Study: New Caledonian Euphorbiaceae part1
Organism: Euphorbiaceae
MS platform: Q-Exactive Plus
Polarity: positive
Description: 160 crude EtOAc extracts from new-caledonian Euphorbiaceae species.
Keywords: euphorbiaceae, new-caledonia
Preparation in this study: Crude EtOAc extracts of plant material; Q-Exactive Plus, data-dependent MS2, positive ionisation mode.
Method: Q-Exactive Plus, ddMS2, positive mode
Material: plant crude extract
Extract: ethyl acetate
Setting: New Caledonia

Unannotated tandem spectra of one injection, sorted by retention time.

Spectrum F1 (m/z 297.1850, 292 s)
mass = { 95.086,111.081,159.080,161.096,173.096,185.096,197.096,199.112,211.112,213.127,223.112,237.127,279.174,297.185 };
i = { 40,30,40,25,27,68,42,100,74,28,35,24,42,80 };

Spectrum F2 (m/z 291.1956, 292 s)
mass = { 57.071,67.055,81.070,85.065,93.070,95.049,95.086,107.050,109.101,137.096,149.096,163.112,207.138,291.195 };
i = { 100,29,25,92,19,27,18,20,26,32,17,20,19,32 };

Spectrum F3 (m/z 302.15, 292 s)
mass = { 223.112,224.118,225.124,240.114,241.119,255.138,256.141,257.144,268.109,269.113,283.133,284.136,285.139 };
i = { 11,8,2,9,3,99,37,2,7,2,100,46,3 };

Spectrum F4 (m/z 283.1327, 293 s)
mass = { 209.096,215.107,223.112,224.119,225.091,229.122,240.114,241.119,255.138,256.141,268.109,283.133 };
i = { 3,3,18,14,2,4,17,2,100,12,10,45 };

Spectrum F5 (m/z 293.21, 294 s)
mass = { 57.071,67.055,79.055,81.070,93.070,95.050,95.086,107.086,109.065,123.081,149.097,151.112,163.112,293.211 };
i = { 22,30,23,45,23,45,42,26,38,100,25,49,28,51 };

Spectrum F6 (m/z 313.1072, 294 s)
mass = { 69.034,215.070,215.106,224.083,225.091,239.107,243.102,252.078,253.086,254.093,259.060,267.101,269.117,271.096 };
i = { 16,100,12,16,40,51,10,16,22,15,12,74,23,34 };

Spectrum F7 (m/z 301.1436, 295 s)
mass = { 63.974,223.112,224.119,240.114,255.102,255.138,256.141,268.109,273.110,283.133,284.136,301.143 };
i = { 4,8,4,7,4,90,11,4,3,100,14,3 };

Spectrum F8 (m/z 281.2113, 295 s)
mass = { 67.055,71.086,79.055,81.070,93.070,95.050,95.086,99.081,107.086,109.101,137.096,151.112,263.200,281.211 };
i = { 51,100,29,43,34,30,40,59,30,46,46,84,51,29 };

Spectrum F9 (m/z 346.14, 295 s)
mass = { 57.071,71.086,95.086,201.127,211.112,215.106,229.123,239.107,240.110,267.101,268.105,285.112,286.115,299.128 };
i = { 7,4,5,4,8,5,7,100,34,29,12,19,7,8 };

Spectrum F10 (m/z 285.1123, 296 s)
mass = { 211.111,213.127,215.071,215.106,225.091,226.099,229.122,239.106,242.093,243.101,257.117,267.101,270.088,285.112 };
i = { 16,10,15,37,15,13,35,68,14,23,67,63,24,100 };

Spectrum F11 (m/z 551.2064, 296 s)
mass = { 222.103,223.111,239.106,252.114,267.101,268.105,282.125,283.127,491.185,492.190,507.180,508.184,519.180,536.183 };
i = { 9,10,9,7,63,9,100,11,50,13,16,14,10,11 };

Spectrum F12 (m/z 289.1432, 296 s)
mass = { 185.096,202.099,203.105,213.091,225.127,229.122,230.126,231.101,243.102,243.138,244.141,253.122,271.096,271.132 };
i = { 14,43,13,10,17,100,11,15,6,84,11,10,25,12 };

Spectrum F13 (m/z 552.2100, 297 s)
mass = { 222.104,223.111,239.106,252.114,267.101,268.105,282.125,283.128,491.185,492.188,508.183,519.181,520.184,536.183 };
i = { 8,13,12,8,69,20,100,32,42,26,10,7,7,11 };

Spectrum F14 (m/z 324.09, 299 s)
mass = { 238.995,239.999,241.000,254.019,255.022,257.007 };
i = { 100,26,2,40,12,3 };

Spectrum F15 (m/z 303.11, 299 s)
mass = { 69.071,70.074,215.034,216.038,218.021,219.025,220.026,230.021,231.025,232.030,233.045,234.048,235.050,246.048 };
i = { 29,12,5,13,23,39,10,3,11,4,39,100,28,4 };

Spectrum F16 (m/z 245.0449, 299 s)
mass = { 131.049,159.044,161.060,187.039,189.055,202.026,215.034,216.038,230.021,231.025,243.029,245.045 };
i = { 7,8,2,13,3,10,59,6,100,11,3,5 };

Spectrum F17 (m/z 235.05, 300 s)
mass = { 218.021,219.025,220.026,235.050 };
i = { 9,100,24,24 };

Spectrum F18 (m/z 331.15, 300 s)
mass = { 188.083,204.042,229.122,230.125,239.106,257.117,258.121,272.948,280.974,285.112,293.944,297.942,306.934,307.926 };
i = { 4,7,100,9,4,35,4,5,7,12,4,5,4,11 };

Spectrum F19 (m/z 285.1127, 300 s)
mass = { 215.107,226.098,239.107,241.122,242.094,243.101,253.086,254.130,257.117,258.121,269.081,270.088,270.121,285.112 };
i = { 8,3,22,2,6,3,2,7,100,12,2,4,2,34 };

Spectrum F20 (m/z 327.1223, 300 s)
mass = { 95.086,255.101,266.093,269.081,284.104,285.109,297.076,299.128,300.131,303.930,307.961,312.099,322.985,327.122 };
i = { 5,9,4,8,28,4,6,100,12,9,4,10,6,58 };

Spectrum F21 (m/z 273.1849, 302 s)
mass = { 55.055,83.086,121.065,147.080,161.096,173.096,185.096,187.112,189.127,199.112,201.127,215.143,255.174,273.186 };
i = { 17,19,15,37,44,24,53,100,17,25,15,15,27,20 };

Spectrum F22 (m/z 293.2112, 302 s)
mass = { 67.055,71.086,81.070,93.070,95.050,95.086,99.081,109.101,137.096,141.091,151.112,155.107,163.112,293.211 };
i = { 25,42,29,26,64,54,24,24,30,28,100,42,26,68 };

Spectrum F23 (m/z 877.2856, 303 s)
mass = { 251.106,255.101,267.101,272.104,281.081,282.125,283.097,283.130,296.140,550.200,562.198,565.224,593.216,594.225 };
i = { 4,6,18,6,5,100,4,16,4,6,6,5,5,5 };

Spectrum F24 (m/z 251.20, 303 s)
mass = { 67.055,79.055,81.070,93.070,95.086,107.086,109.101,121.101,123.117,131.086,135.117,145.101,149.096,163.111 };
i = { 95,15,100,27,69,24,30,39,19,11,31,12,13,16 };

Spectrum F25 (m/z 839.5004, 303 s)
mass = { 518.295,519.298,573.336,601.332,627.385,632.374,633.379,645.395,646.394,712.436,713.438,811.505,812.505,839.500 };
i = { 40,6,9,11,5,22,3,10,3,9,3,21,9,100 };

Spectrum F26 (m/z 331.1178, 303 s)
mass = { 60.045,187.112,201.091,215.107,216.110,225.091,229.122,243.101,244.107,253.085,257.117,271.096,281.080,313.107 };
i = { 6,3,7,30,2,4,6,100,15,3,3,4,4,9 };

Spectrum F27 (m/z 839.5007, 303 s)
mass = { 518.295,519.297,573.337,601.332,602.335,632.375,633.377,645.396,646.399,712.439,713.441,811.506,812.510,839.501 };
i = { 60,22,14,14,8,27,14,12,8,12,9,24,27,100 };

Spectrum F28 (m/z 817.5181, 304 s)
mass = { 84.081,100.112,101.116,128.107,129.066,156.102,225.123,256.165,308.197,336.191,383.265,407.265,435.257,436.257 };
i = { 2,100,3,4,2,3,2,12,10,7,2,11,4,2 };

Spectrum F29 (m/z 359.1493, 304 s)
mass = { 229.086,239.107,240.114,241.122,257.081,267.102,268.108,271.133,281.117,285.112,288.095,299.127,300.135,359.149 };
i = { 29,54,24,15,17,50,17,37,24,100,21,48,26,74 };

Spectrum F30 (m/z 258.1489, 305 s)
mass = { 172.076,202.086,203.089,258.149 };
i = { 11,100,9,21 };

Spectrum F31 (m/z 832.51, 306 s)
mass = { 64.026,504.324,618.367,690.422,730.445,731.450,732.453,758.441,759.445,760.447,803.508,804.509,813.493,832.505 };
i = { 12,12,8,8,10,63,30,12,100,52,35,21,16,61 };

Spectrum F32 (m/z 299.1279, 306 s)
mass = { 239.106,253.122,255.101,256.106,267.101,268.109,269.113,270.120,281.117,282.121,283.096,284.104,285.107,299.127 };
i = { 12,44,20,8,18,60,7,6,67,8,6,100,11,83 };

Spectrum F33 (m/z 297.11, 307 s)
mass = { 254.094,255.101,269.117,270.120,283.096,297.112 };
i = { 31,29,100,10,13,27 };

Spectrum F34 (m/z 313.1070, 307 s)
mass = { 226.099,229.122,242.094,253.122,254.094,257.117,269.117,270.088,271.093,285.112,286.115,313.107 };
i = { 3,6,4,2,3,21,2,21,3,100,11,23 };

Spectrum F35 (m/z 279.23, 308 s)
mass = { 57.071,67.055,69.070,71.086,79.055,81.070,93.070,95.086,107.086,109.101,121.101,123.117,135.117,149.023 };
i = { 44,64,21,42,18,100,32,90,27,43,33,18,22,19 };

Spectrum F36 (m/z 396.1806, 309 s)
mass = { 83.050,95.049,98.097,109.065,151.112,231.052,246.076,247.079,311.117 };
i = { 15,7,8,2,25,4,100,8,3 };

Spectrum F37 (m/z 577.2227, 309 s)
mass = { 472.167,489.169,492.157,499.191,501.170,509.175,510.178,516.193,517.199,524.198,525.201,529.165,531.216,544.188 };
i = { 56,48,73,35,42,93,25,75,18,100,20,46,28,61 };

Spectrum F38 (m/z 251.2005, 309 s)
mass = { 67.055,69.071,79.055,81.070,93.070,95.086,107.086,109.101,121.101,123.117,135.117,149.096,149.132,163.112 };
i = { 88,13,16,100,33,66,27,28,36,21,32,15,10,12 };

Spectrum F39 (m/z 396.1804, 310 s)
mass = { 67.055,81.070,83.050,95.049,109.065,151.111,152.115,231.052,246.076,247.079,248.081 };
i = { 3,2,16,9,2,27,7,6,100,29,2 };

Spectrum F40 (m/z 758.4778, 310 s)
mass = { 105.034,184.073,351.237,431.299,575.390,605.398,658.425,659.430,686.420,687.422,730.483,731.487,740.467,758.477 };
i = { 5,6,5,6,6,5,42,9,100,25,23,6,12,93 };

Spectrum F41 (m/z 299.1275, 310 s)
mass = { 239.106,253.122,255.101,256.106,267.101,268.109,269.113,270.121,271.131,281.117,283.096,284.104,285.107,299.127 };
i = { 16,40,30,10,21,62,7,13,8,63,9,100,9,92 };

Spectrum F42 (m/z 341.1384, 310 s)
mass = { 238.098,249.091,253.122,254.126,265.121,267.101,278.094,281.117,282.124,294.088,309.112,310.115,313.143,341.139 };
i = { 6,5,82,8,6,6,30,73,39,33,100,13,42,9 };

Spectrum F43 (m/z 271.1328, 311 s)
mass = { 193.101,201.054,210.103,211.076,211.112,215.106,229.086,229.121,235.112,236.115,243.102,253.122,255.101,271.133 };
i = { 6,4,3,6,24,3,8,4,50,6,6,22,5,100 };

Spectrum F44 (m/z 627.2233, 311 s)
mass = { 222.104,239.106,250.099,251.106,252.114,257.080,267.066,267.101,268.108,269.116,281.117,282.125,283.129,489.172 };
i = { 12,11,12,14,20,12,10,54,29,17,11,100,13,9 };

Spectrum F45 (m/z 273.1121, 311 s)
mass = { 197.096,198.104,199.111,200.083,203.106,214.099,227.106,229.089,229.122,230.125,231.101,255.101,256.105,273.112 };
i = { 3,6,3,3,7,11,19,8,70,7,2,100,12,83 };

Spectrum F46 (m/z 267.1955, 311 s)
mass = { 63.943,67.055,69.070,71.086,81.070,83.086,93.070,95.086,99.081,107.050,133.101,149.096,151.112,239.108 };
i = { 9,10,7,100,14,9,7,9,42,7,9,10,14,7 };

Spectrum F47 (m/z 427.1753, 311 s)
mass = { 177.091,205.086,307.096,309.112,345.148,363.159,364.162,365.174,373.143,381.169,391.154,392.157,409.164,410.168 };
i = { 28,19,12,23,11,100,16,40,15,33,67,12,60,10 };

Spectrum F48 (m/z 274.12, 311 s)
mass = { 197.096,198.104,199.110,200.083,203.106,214.099,215.102,227.106,228.110,229.085,229.122,230.125,255.101,256.105 };
i = { 4,7,4,3,8,12,3,22,5,4,67,20,100,30 };

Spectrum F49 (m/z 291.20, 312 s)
mass = { 55.019,55.055,67.055,79.055,81.070,93.070,95.086,107.049,107.086,111.081,119.086,135.080,149.096,245.189 };
i = { 64,64,58,61,100,87,85,84,80,100,62,80,60,65 };

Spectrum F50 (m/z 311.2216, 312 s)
mass = { 67.055,71.086,81.070,95.086,97.101,98.097,99.081,125.096,141.091,223.111,269.117,283.133,293.211,294.215 };
i = { 14,29,21,13,18,20,21,13,12,12,21,16,100,12 };

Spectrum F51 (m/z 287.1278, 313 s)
mass = { 202.099,212.120,217.122,227.107,228.114,241.122,242.126,243.138,244.109,259.133,260.136,269.117,270.120,287.128 };
i = { 21,3,7,4,5,51,6,11,5,39,4,100,12,35 };

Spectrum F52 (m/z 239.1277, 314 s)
mass = { 133.101,147.080,161.096,177.091,178.099,179.107,189.091,190.097,193.122,203.107,206.094,221.117,222.120,239.127 };
i = { 3,4,16,3,11,22,17,4,25,10,10,100,12,15 };

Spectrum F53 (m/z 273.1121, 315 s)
mass = { 197.096,198.104,199.111,200.083,203.107,214.099,227.107,228.110,229.089,229.122,230.126,255.102,256.105,273.112 };
i = { 3,5,3,3,9,9,18,3,7,69,6,100,13,84 };

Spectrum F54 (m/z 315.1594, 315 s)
mass = { 201.091,223.112,227.107,227.142,231.101,232.105,251.143,254.129,255.137,257.117,269.153,279.137,282.125,297.148 };
i = { 6,5,5,5,100,9,5,5,35,16,8,4,6,13 };

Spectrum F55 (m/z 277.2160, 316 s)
mass = { 67.055,69.070,79.055,81.070,93.070,95.086,107.086,109.101,119.086,121.101,133.101,135.117,149.132,277.216 };
i = { 48,24,55,59,100,51,70,23,22,89,25,74,29,39 };

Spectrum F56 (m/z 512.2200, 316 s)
mass = { 121.065,227.106,255.102,279.101,307.096,308.099,383.164,384.170,399.159,409.139,427.154,428.157,437.137,438.140 };
i = { 41,16,16,13,100,33,29,13,22,17,97,48,94,45 };

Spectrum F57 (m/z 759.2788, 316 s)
mass = { 167.070,255.101,269.117,270.125,281.081,283.096,297.112,298.120,299.123,307.096,443.148,446.135,658.426,686.421 };
i = { 7,22,9,24,20,8,16,100,15,21,7,7,7,14 };

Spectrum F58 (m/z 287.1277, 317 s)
mass = { 202.099,212.119,217.122,226.099,227.107,228.114,241.122,242.125,243.138,244.109,259.132,269.117,270.120,287.127 };
i = { 18,4,6,4,4,5,49,7,11,5,36,100,12,33 };

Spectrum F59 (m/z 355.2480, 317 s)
mass = { 67.055,69.070,81.070,93.070,95.086,97.101,107.086,109.101,121.101,125.096,135.117,137.096,139.112,277.216 };
i = { 62,54,99,61,100,44,48,61,77,49,56,73,78,46 };

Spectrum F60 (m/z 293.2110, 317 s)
mass = { 55.055,67.055,81.070,93.070,95.049,95.086,107.086,109.101,137.096,149.096,151.112,163.112,165.127,293.210 };
i = { 35,33,56,42,84,62,36,28,57,29,62,43,79,100 };

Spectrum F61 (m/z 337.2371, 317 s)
mass = { 67.055,69.070,81.070,93.070,95.086,105.034,107.086,109.101,121.101,123.117,139.112,193.122,277.216,295.226 };
i = { 60,34,100,37,47,49,30,36,45,34,66,41,64,35 };

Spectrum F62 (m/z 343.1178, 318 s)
mass = { 240.232,255.102,258.088,273.111,283.096,286.083,300.099,301.106,302.110,311.091,315.122,328.094,329.098,343.117 };
i = { 6,5,6,15,14,8,17,46,5,12,20,100,13,6 };

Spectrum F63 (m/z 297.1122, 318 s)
mass = { 57.070,81.070,95.086,209.096,210.099,237.091,238.096,239.107,254.094,255.101,265.086,269.117,270.120,297.112 };
i = { 10,7,6,58,7,65,11,6,9,15,25,100,11,27 };

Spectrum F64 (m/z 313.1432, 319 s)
mass = { 239.105,253.122,254.093,267.102,269.117,270.121,281.117,282.125,283.096,283.128,297.112,298.119,299.123,313.142 };
i = { 4,10,4,16,11,6,4,100,13,13,12,59,8,18 };

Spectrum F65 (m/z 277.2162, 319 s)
mass = { 67.055,69.070,79.055,81.070,93.070,95.086,107.086,109.101,119.086,121.101,133.101,135.117,149.132,277.216 };
i = { 26,17,56,40,100,30,67,18,15,71,15,78,27,14 };

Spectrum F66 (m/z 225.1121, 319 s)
mass = { 71.086,81.070,85.029,95.086,99.081,123.080,127.039,139.039,140.042,141.091,153.054,165.054,207.101,225.112 };
i = { 64,10,29,6,51,16,35,100,6,18,9,33,33,14 };

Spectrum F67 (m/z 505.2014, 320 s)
mass = { 225.091,226.095,241.086,251.070,251.106,253.085,269.081,270.084,444.171,459.196,462.182,463.186,477.206,478.209 };
i = { 100,27,12,15,7,9,28,7,6,6,13,8,52,34 };

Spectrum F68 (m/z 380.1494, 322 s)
mass = { 55.055,83.050,95.086,165.091,187.063,201.041,212.070,215.058,216.065,217.069,228.065,240.065,254.081,270.112 };
i = { 3,32,2,9,4,3,4,21,100,7,8,14,4,5 };

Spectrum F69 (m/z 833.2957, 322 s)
mass = { 201.091,255.101,267.102,283.096,284.100,295.096,296.099,310.083,477.170,479.187,489.169,490.175,491.187,507.180 };
i = { 11,62,11,57,10,100,11,25,10,35,14,12,14,22 };

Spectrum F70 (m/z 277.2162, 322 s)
mass = { 55.055,67.055,69.070,79.055,81.070,93.070,95.086,107.086,109.101,121.101,133.101,135.117,149.132,277.216 };
i = { 16,27,14,54,35,100,26,61,15,62,15,61,29,13 };

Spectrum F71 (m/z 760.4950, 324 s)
mass = { 105.034,184.073,433.318,547.363,618.383,619.419,660.442,661.449,688.437,689.441,732.500,733.502,742.485,760.494 };
i = { 5,8,6,6,6,5,46,8,87,19,31,6,13,100 };

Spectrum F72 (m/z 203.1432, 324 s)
mass = { 81.070,95.086,105.070,107.086,109.101,119.086,121.101,133.101,143.085,147.117,157.101,159.117,185.132,203.143 };
i = { 10,21,22,12,17,16,9,14,88,22,25,15,35,100 };

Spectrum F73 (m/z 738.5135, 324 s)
mass = { 58.066,86.061,86.097,100.112,114.055,128.107,156.102,182.118,185.165,197.129,280.238,295.201,326.244,411.296 };
i = { 68,37,14,43,100,50,43,9,18,16,8,18,13,21 };

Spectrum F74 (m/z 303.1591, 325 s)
mass = { 81.070,91.055,107.086,123.081,125.096,151.075,179.070,180.073,212.237,243.138,253.122,257.153,285.148,303.159 };
i = { 20,9,13,47,31,18,100,6,6,6,7,11,17,78 };

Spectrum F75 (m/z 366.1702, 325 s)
mass = { 83.050,216.065,217.068 };
i = { 18,100,25 };

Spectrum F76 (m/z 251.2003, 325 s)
mass = { 67.055,69.070,71.086,79.055,81.070,93.070,95.086,99.081,107.086,109.101,121.101,123.117,135.117,141.091 };
i = { 35,8,25,8,92,14,100,18,9,37,10,9,12,42 };

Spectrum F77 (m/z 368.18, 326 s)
mass = { 83.050,84.053,216.065,217.069,218.071 };
i = { 22,7,77,100,16 };

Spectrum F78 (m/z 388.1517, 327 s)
mass = { 64.022,67.055,81.070,89.060,95.086,106.039,107.086,121.102,145.101,173.094,174.101,237.039,238.047,388.152 };
i = { 23,3,3,3,7,9,3,3,3,8,7,100,32,60 };

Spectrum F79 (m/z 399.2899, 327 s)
mass = { 57.034,81.070,85.065,95.086,107.086,109.102,113.096,121.101,135.117,145.101,173.096,175.112,175.148,191.106 };
i = { 77,65,37,49,41,38,100,33,36,35,42,37,39,46 };

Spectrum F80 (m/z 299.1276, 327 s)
mass = { 216.065,223.111,224.119,229.086,239.106,240.114,243.138,255.101,255.138,256.109,271.132,272.135,284.104,299.127 };
i = { 5,5,5,9,7,31,8,6,12,12,45,4,16,100 };

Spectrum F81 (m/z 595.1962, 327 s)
mass = { 229.122,239.106,255.101,267.101,269.081,269.116,270.124,283.096,284.104,285.111,297.075,297.112,298.119,299.127 };
i = { 25,31,39,32,95,38,24,17,27,17,22,36,100,81 };

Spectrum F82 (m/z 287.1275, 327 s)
mass = { 241.122,243.138,269.117,270.120,271.096,287.127 };
i = { 21,13,100,11,2,47 };

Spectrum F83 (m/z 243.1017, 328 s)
mass = { 173.096,184.088,187.112,197.096,198.099,200.083,211.075,212.083,215.107,216.110,225.091,228.078,229.082,243.102 };
i = { 4,4,5,20,3,9,3,11,55,6,5,30,4,100 };

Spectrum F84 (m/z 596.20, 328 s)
mass = { 255.065,255.101,267.102,269.081,269.117,270.123,283.132,284.140,297.112,298.119,299.126,311.128,312.135,313.142 };
i = { 21,31,21,34,86,39,28,46,45,100,66,22,89,82 };

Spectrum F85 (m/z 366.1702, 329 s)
mass = { 83.050,95.050,151.112,216.066,217.069,284.128 };
i = { 21,3,3,100,24,4 };

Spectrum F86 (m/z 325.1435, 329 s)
mass = { 62.061,69.070,81.070,95.086,107.086,109.101,121.101,239.106,267.101,282.125,283.128,310.120,311.123,325.143 };
i = { 5,2,3,3,2,2,2,2,4,61,7,29,4,100 };

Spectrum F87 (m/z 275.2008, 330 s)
mass = { 67.055,81.070,91.055,93.070,95.086,105.070,107.086,119.086,133.101,145.101,147.117,219.174,228.146,275.200 };
i = { 38,54,44,40,45,79,36,78,97,38,61,38,53,100 };

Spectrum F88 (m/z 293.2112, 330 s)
mass = { 67.055,69.070,81.070,93.070,95.050,95.086,107.086,109.101,111.044,121.101,133.101,135.117,137.096,293.211 };
i = { 80,54,100,73,75,90,72,54,63,47,54,55,48,90 };

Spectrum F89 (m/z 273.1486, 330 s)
mass = { 173.096,185.096,187.112,212.120,213.091,213.126,215.107,217.086,227.143,228.146,231.101,255.138,256.141,273.148 };
i = { 7,32,15,8,20,8,10,9,100,11,13,42,5,15 };

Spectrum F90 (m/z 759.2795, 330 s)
mass = { 167.070,255.101,265.085,269.117,270.124,281.081,283.096,297.112,298.120,299.123,307.096,411.122,443.150,446.137 };
i = { 6,18,6,18,10,10,6,71,100,14,22,6,9,8 };

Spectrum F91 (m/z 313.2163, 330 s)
mass = { 81.070,95.086,107.086,157.101,159.117,171.117,173.132,213.164,227.179,228.187,253.122,267.211,298.120,313.216 };
i = { 42,74,54,40,51,60,40,52,47,56,40,45,44,100 };
